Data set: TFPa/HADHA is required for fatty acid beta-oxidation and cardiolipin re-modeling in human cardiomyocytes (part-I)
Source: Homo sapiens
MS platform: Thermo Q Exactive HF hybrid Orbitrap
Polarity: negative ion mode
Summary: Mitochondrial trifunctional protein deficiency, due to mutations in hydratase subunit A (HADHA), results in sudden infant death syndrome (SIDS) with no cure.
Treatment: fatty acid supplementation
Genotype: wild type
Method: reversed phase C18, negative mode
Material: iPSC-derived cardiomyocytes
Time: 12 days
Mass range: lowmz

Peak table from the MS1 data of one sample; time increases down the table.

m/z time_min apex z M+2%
405.2129 10.72 1.2e5 - -
331.2675 10.73 5.2e5 1 -
187.0091 10.73 3.2e5 - -
330.9637 10.73 2.4e5 - -
407.2835 10.73 1.3e5 - -
141.0522 10.74 5.7e5 - -
143.9903 10.74 4.1e5 - -
212.1275 10.74 4.1e5 - -
270.9749 10.74 3.7e5 - -
129.9746 10.74 3.3e5 - -
144.0267 10.74 2.3e5 - -
159.0659 10.74 2.1e5 - -
379.1976 10.74 2.1e5 - -
365.2674 10.74 1.7e5 - -
140.9851 10.74 1.6e5 - -
128.0341 10.74 1.4e5 - -
159.9854 10.74 1.4e5 - -
117.0077 10.74 1.4e5 - -
157.0108 10.74 1.3e5 - -
243.1236 10.74 1.2e5 - -
407.1922 10.74 1.2e5 - -
435.3415 10.74 1.2e5 - -
194.9880 10.74 3.8e5 - -
358.9949 10.74 3.2e5 - -
359.1536 10.74 3.1e5 - -
121.9428 10.74 2.8e5 - -
919.7545 10.74 2.8e5 1 50
157.9697 10.74 1.7e5 - -
259.1188 10.74 1.6e5 - -
437.2393 10.74 1.6e5 - -
391.1976 10.74 1.6e5 - -
558.3296 10.74 1.5e5 - -
143.0703 10.74 1.4e5 - -
405.2680 10.74 1.4e5 - -
101.9797 10.74 1.2e5 - -
375.2026 10.74 1.2e5 - -
120.0555 10.75 3.4e5 - -
394.2884 10.75 2.3e5 - -
208.3515 10.75 1.5e5 - -
352.2129 10.75 1.2e5 - -
